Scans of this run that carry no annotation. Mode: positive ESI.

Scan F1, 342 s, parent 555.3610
409.292:100 357.187:65 211.132:48 239.163:21 410.299:20 385.215:19 187.061:12 169.049:11 407.279:9 358.194:7

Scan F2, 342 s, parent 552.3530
409.292:100 211.131:72 357.189:47 268.167:17 385.216:14 153.128:13 411.199:11 163.141:9 443.274:9 199.171:9

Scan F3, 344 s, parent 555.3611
409.292:100 211.130:75 357.189:51 385.220:33 410.295:27 239.162:17 386.206:11 553.342:9 411.294:9 169.048:8

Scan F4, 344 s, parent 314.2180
314.214:100 188.075:22 175.063:22 174.059:17 186.061:12 159.064:11 202.088:11 146.061:11 187.052:10 201.074:8

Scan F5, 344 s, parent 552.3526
409.291:100 211.131:41 357.191:39 385.217:21 239.167:18 313.097:14 272.150:11 386.218:11 169.051:11 187.058:11

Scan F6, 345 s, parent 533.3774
181.159:100 153.128:87 163.150:63 171.137:47 199.169:23 135.116:22 531.391:19 107.085:13 97.063:12 182.164:11

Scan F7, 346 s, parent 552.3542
357.187:100 409.294:94 211.136:54 385.224:27 239.166:24 187.057:17 153.128:15 169.047:13 181.157:8 315.145:8

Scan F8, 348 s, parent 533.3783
163.150:100 153.129:82 181.161:79 199.172:52 171.138:46 111.117:18 135.116:15 154.133:15 182.166:13 107.087:12

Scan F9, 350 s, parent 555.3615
357.191:100 409.291:96 211.133:88 410.295:63 239.166:44 385.219:37 169.049:24 187.059:20 358.191:19 386.218:15

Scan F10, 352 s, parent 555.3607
409.287:100 357.186:52 211.127:40 187.056:38 169.047:35 219.093:34 410.292:33 286.163:30 411.215:30 288.205:28

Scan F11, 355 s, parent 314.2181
175.061:100 186.055:52 312.187:47 188.069:41 174.056:29 189.080:23 147.066:19 200.062:17 172.074:16 159.071:16

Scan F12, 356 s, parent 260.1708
175.064:100 146.054:35 147.067:30 188.071:27 258.150:22 176.068:18 171.067:15 162.044:13 207.165:13 186.090:12

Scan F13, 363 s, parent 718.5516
577.516:100 575.499:69 578.528:33 576.505:28 579.539:17 121.103:14 265.246:14 179.181:12 308.298:12 282.284:11

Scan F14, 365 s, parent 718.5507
577.513:100 575.499:42 578.525:36 576.501:23 282.280:15 265.247:12 239.235:11 579.537:11 339.290:10 280.268:9

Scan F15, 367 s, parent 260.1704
175.064:100 176.073:30 188.070:25 146.060:23 186.060:21 189.078:13 147.068:12 162.060:10 172.069:10 133.053:8

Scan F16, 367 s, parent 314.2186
147.064:100 174.056:91 175.063:76 216.099:63 186.055:51 202.092:51 312.192:47 146.053:46 172.073:41 296.341:41

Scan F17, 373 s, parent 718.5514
577.518:100 575.505:42 578.531:33 265.255:25 95.086:13 149.134:11 339.290:11 123.115:9 282.279:9 67.055:9

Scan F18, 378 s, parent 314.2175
186.054:100 175.068:93 188.071:58 176.067:56 312.351:56 189.067:52 256.157:50 312.189:48 202.092:36 146.061:35

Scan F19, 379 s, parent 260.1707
260.168:100 175.062:76 147.070:21 146.063:11 158.061:9 176.068:7 133.053:7 188.072:7 186.061:5 180.078:5

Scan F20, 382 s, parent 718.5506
577.514:100 575.502:48 578.528:39 282.275:24 576.511:21 339.289:19 97.104:17 95.090:13 579.522:12 266.259:11

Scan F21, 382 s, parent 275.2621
175.059:100 188.077:34 273.199:19 202.085:18 191.007:15 147.064:12 189.074:11 161.039:10 117.060:9 178.048:9

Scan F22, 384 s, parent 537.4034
537.396:100 179.129:7 533.733:6 270.187:5 225.039:5 260.171:4 256.157:4 181.157:4 496.243:4 257.249:3

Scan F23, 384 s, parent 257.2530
186.054:100 175.063:68 147.073:51 159.069:45 103.078:36 146.066:36 188.071:32 133.053:24 207.073:19 174.064:17

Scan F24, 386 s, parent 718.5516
577.515:100 575.497:40 578.520:35 576.510:24 239.238:20 339.289:15 265.250:13 579.532:12 95.086:11 165.166:10

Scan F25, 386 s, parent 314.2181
314.214:100 175.061:83 188.065:26 146.058:17 189.076:14 200.071:13 176.071:12 130.070:11 154.063:10 134.070:9

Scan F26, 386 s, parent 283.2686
186.054:100 174.057:56 202.087:55 147.065:43 188.067:43 175.062:41 280.701:22 214.084:20 181.157:20 201.082:19

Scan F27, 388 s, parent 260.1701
260.166:100 175.064:43 186.056:18 188.067:17 146.059:13 147.070:10 159.069:6 189.078:6 258.144:4 122.924:3

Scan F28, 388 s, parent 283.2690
186.059:100 175.062:66 200.074:35 188.068:30 159.072:29 202.091:27 147.080:25 97.110:24 183.067:23 81.070:21

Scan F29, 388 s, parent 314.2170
175.063:100 183.075:44 188.072:44 132.048:36 256.137:31 133.053:24 159.068:24 192.066:23 312.199:23 240.104:22

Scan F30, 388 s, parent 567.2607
294.063:100 567.254:38 295.061:27 265.253:23 368.358:19 286.183:17 284.157:16 93.070:16 311.175:15 151.142:14

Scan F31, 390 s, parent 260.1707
175.063:100 188.074:20 147.068:14 159.069:13 176.063:12 146.060:12 186.061:11 258.151:7 130.067:6 174.061:5

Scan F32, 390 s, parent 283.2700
186.056:100 147.066:26 93.071:23 175.063:21 189.084:19 188.080:19 176.072:16 163.150:15 105.074:14 146.062:14

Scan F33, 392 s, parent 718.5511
577.520:100 575.507:75 578.522:42 576.515:36 265.254:26 239.232:21 579.521:19 97.098:14 313.281:13 109.104:12

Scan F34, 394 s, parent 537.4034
537.396:100 533.339:4 518.705:4 449.214:3 394.367:3 535.323:3

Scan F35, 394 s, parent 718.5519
577.518:100 575.506:73 578.518:67 265.263:26 313.273:23 576.514:21 239.235:21 109.104:18 579.532:13 671.733:12

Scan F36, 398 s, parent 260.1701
175.064:100 258.149:58 188.071:53 186.056:41 176.065:33 189.075:30 146.063:25 147.069:24 133.061:20 200.099:15

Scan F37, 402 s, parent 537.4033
258.150:100 260.167:90 270.219:59 323.861:59 496.049:54 277.178:51 264.985:49 534.662:46

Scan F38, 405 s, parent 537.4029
260.167:100 259.175:55 388.175:52 258.150:50 150.860:48 535.532:43 534.582:32

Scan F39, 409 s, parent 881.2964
471.103:100 473.100:65 472.107:40 172.116:32 116.055:12 474.102:9 475.098:8 288.034:7 173.121:5 174.110:4

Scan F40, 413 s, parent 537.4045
369.202:100 286.179:74 258.151:55 260.160:53 261.160:53 370.204:47 269.162:40 382.258:40 256.168:36 535.198:32

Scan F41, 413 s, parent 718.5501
577.523:100 95.086:23 575.514:22 578.517:22 239.241:13 576.511:11 579.518:10 308.289:9 219.208:8 265.249:8

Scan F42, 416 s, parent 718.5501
577.521:100 578.522:39 575.497:21 308.287:21 576.509:19 265.258:19 239.244:14 282.280:13 95.086:12 107.083:11

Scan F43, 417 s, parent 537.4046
369.204:100 135.112:56 533.365:53 533.865:48 323.276:41 370.224:41 287.189:39 530.660:38 270.197:36 495.139:36

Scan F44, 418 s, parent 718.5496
577.514:100 578.524:41 575.503:34 308.291:17 95.086:15 282.269:14 265.259:14 579.526:13 239.236:12 576.494:11

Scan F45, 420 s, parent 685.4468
643.307:100 289.203:38 547.458:35 282.275:34 174.090:32 208.204:32 335.070:32 399.076:32 451.134:32 664.433:32

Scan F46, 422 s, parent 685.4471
643.298:100 685.442:68 644.306:37 683.248:12 645.312:7 415.104:7 481.065:6 417.118:5 669.213:5 540.240:4

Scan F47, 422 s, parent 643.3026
643.307:100 629.345:9 255.233:8 364.405:7 576.886:6 338.198:6 385.259:5 474.128:5 568.527:5 288.209:5

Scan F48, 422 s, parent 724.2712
683.235:100 685.442:64 684.242:39 685.237:32 667.203:23 686.231:16 686.447:13 433.118:13 669.191:11 226.959:10

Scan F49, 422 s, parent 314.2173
314.216:100 175.064:26 188.075:22 146.058:18 312.203:17 174.058:14 186.063:14 202.096:12 145.059:10 162.056:10

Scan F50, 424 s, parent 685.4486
643.300:100 644.301:25 685.444:23 683.244:9 645.305:6 661.312:3 433.118:3

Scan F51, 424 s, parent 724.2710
683.242:100 685.445:78 685.241:55 686.448:20 686.247:18 684.254:17 667.207:12 415.115:9 580.536:9 359.053:7

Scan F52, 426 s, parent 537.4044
537.398:100 286.179:4 369.208:2 495.311:1 278.689:1 286.339:1 383.944:1 476.293:1 370.218:1 475.125:1

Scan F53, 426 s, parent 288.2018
288.198:100 286.182:45 186.057:41 175.066:38 188.076:16 147.070:11 176.072:7 187.059:6 202.091:6 146.061:6

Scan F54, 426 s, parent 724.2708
685.434:100 683.239:61 685.230:37 686.440:32 684.237:25 415.118:8 361.041:7 686.222:7 667.200:7 359.040:6

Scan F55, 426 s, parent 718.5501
577.522:100 578.521:37 575.510:26 265.255:20 313.283:12 239.245:11 95.086:9 163.151:8 237.221:7 266.254:7

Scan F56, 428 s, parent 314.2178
175.062:100 184.077:83 188.074:59 189.077:40 146.064:39 147.068:34 200.071:31 241.103:28 312.185:22 176.072:22

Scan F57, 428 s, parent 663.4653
439.196:100 551.328:62 495.268:44 607.378:34 383.144:27 496.271:24 552.331:22 440.213:20 661.503:12 308.102:11

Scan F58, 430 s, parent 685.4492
286.174:100 594.882:86 643.289:60 553.318:56 197.223:49 204.076:47 664.283:44 665.466:42 293.204:40 439.203:35

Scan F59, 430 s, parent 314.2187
188.073:100 175.066:96 186.051:75 189.079:73 147.064:52 174.059:47 162.060:45 146.063:37 299.139:37 177.071:33

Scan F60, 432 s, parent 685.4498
643.286:100 405.108:45 286.182:44 298.214:44 440.201:44 496.264:42 553.330:38 221.184:33 441.202:33 552.315:33

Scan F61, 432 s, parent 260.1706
175.064:100 147.067:47 176.072:38 146.061:38 189.076:33 188.072:21 162.053:19 186.062:17 258.150:14 190.093:8

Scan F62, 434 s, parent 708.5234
551.324:100 607.397:91 495.264:83 663.451:49 439.203:35 440.199:35 608.388:33 496.275:22 109.104:20 311.288:16

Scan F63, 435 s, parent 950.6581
286.182:100 288.197:86 287.185:16 289.199:13

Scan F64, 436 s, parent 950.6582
286.181:100 288.197:85 287.185:18 289.198:12

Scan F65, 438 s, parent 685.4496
286.177:100 497.275:62 401.984:52 226.942:50 466.424:48 609.273:48 496.276:42 288.200:40 383.143:38 469.346:37

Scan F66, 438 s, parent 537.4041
286.184:100 110.098:93 260.182:58 186.098:56 278.124:56 258.150:51 391.006:49 261.170:47 265.027:47 495.922:47

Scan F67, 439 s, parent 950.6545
286.181:100 288.197:88 287.183:22 289.199:14

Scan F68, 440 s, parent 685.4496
683.262:100 487.315:97 609.395:89 312.290:84 683.447:82 265.961:79 246.958:71 288.211:71 554.955:71 530.251:66

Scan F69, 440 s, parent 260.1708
260.167:100 175.063:42 258.149:11 188.068:11 147.066:10 176.068:8 186.057:7 146.062:7 158.058:5 160.071:4

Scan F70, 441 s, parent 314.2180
314.215:100 175.065:24 188.069:22 312.194:20 146.062:15 147.077:12 176.070:12 174.065:12 213.079:11 243.127:10

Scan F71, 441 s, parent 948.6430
286.181:100 288.197:70 287.184:19 289.199:13

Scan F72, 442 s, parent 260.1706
175.062:100 188.069:42 146.059:32 176.068:24 186.058:20 147.067:18 258.149:18 159.068:9 189.079:7 172.078:6

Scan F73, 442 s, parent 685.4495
286.163:100 225.201:97 591.869:88 299.789:79 329.088:79 645.361:73 620.412:70 288.187:67 264.133:61 339.155:61

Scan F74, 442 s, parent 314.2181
175.065:100 188.071:68 189.074:49 174.058:37 186.053:31 176.070:26 312.202:25 146.064:25 147.068:20 177.070:18

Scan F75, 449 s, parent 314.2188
175.065:100 189.077:31 188.070:29 186.056:24 146.062:23 147.073:22 200.074:20 104.055:12 158.064:12 128.050:12

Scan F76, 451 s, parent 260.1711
175.063:100 186.055:30 188.071:25 147.068:22 176.068:16 159.069:16 146.059:15 189.078:9 258.148:8 172.076:5

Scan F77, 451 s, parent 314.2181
175.063:100 186.062:51 188.077:44 174.056:29 189.073:26 159.068:26 176.067:26 172.080:19 201.081:18 312.199:17

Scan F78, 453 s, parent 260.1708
175.064:100 188.072:44 146.062:38 147.070:32 176.068:18 186.060:17 258.153:13 187.055:8 200.115:7 189.076:7

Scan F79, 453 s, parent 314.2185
188.070:100 175.063:73 176.067:43 172.076:34 147.075:23 186.053:20 146.053:19 312.201:19 214.112:19 227.139:16

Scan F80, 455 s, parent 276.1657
175.065:100 274.186:66 188.077:34 202.092:30 189.082:25 146.058:24 176.069:17 212.011:16 258.153:14 259.146:9

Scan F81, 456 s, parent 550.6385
550.630:100 260.173:25 298.344:18 286.177:15 239.090:10 129.991:10 332.151:9 313.179:9 322.030:9 326.253:8

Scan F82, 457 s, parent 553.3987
313.182:100 314.183:21 550.628:19 551.629:18 263.198:6 315.183:5

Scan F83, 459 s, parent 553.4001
313.182:100 314.183:13 263.198:7 550.629:7 315.178:3

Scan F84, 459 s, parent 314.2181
314.213:100 175.064:47 312.198:39 174.056:36 186.057:16 188.069:12 176.066:9 200.081:9 230.107:9 120.044:7

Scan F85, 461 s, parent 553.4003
313.183:100 314.185:23 553.393:11 315.184:7 263.198:6 551.627:4 550.630:4

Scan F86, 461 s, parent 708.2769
667.242:100 669.238:34 668.245:33 651.206:12 670.238:10 383.084:9 333.058:7 317.038:7 667.751:6 653.215:6

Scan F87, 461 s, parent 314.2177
314.215:100 146.062:27 175.063:22 186.055:21 188.074:17 198.094:11 176.073:10 189.083:9 172.076:7 173.083:7

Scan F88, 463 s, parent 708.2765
667.242:100 669.239:49 668.245:45 651.208:16 670.238:12 333.055:11 317.040:9 433.124:8 383.086:7 652.214:6

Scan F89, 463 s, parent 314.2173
314.214:100 175.064:49 188.072:26 174.053:22 186.056:22 312.200:16 184.083:13 147.071:13 214.086:12 312.336:9

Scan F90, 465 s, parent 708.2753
667.239:100 669.235:46 668.245:27 670.235:22 335.070:14 383.082:11 651.201:11 653.203:10 279.114:9 319.030:9

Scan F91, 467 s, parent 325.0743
190.030:100 172.041:66 146.027:26 224.025:21 222.009:13 206.029:13 94.065:11 189.074:11 325.075:11 192.029:10

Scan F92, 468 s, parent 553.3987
313.184:100 550.631:81 551.629:77 288.197:39 286.183:33 298.347:19 314.180:16 551.364:16 309.075:11 287.199:11

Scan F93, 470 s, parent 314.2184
175.061:100 146.067:41 186.057:36 174.055:35 161.047:26 188.073:25 147.064:24 192.066:21 200.089:20 162.056:16

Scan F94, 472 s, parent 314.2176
175.063:100 188.069:86 146.061:83 186.060:53 174.053:50 147.076:29 268.200:29 189.078:28 312.201:28 172.077:28

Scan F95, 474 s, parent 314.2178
188.070:100 175.063:94 312.199:81 176.067:46 146.061:43 189.071:42 159.064:41 186.053:35 177.070:33 216.094:28

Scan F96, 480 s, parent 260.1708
175.062:100 186.055:24 188.072:18 176.067:18 258.153:17 146.061:14 147.065:14 189.076:10 159.068:10 202.085:6

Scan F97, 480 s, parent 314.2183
175.062:100 146.061:74 186.063:69 312.197:65 172.071:55 188.071:35 158.068:33 174.056:32 202.082:28 188.137:27

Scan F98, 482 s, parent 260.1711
175.064:100 147.067:27 186.060:26 188.070:24 146.062:17 176.072:12 258.154:10 159.067:9 130.063:7 158.062:6

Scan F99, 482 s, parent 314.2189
175.065:100 312.194:34 186.057:23 188.075:23 203.085:20 214.084:20 146.058:17 176.070:17 216.101:16 189.077:15

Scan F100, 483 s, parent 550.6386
298.346:100 261.159:51 313.184:51 438.309:44 299.352:41 107.050:36 508.318:32 261.901:31 243.106:29 260.171:28

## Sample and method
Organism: Pseudomonas aeruginosa
Acquired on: microTOF LC
Extract: ethyl acetate/methanol
Strain: PA14
Genotype: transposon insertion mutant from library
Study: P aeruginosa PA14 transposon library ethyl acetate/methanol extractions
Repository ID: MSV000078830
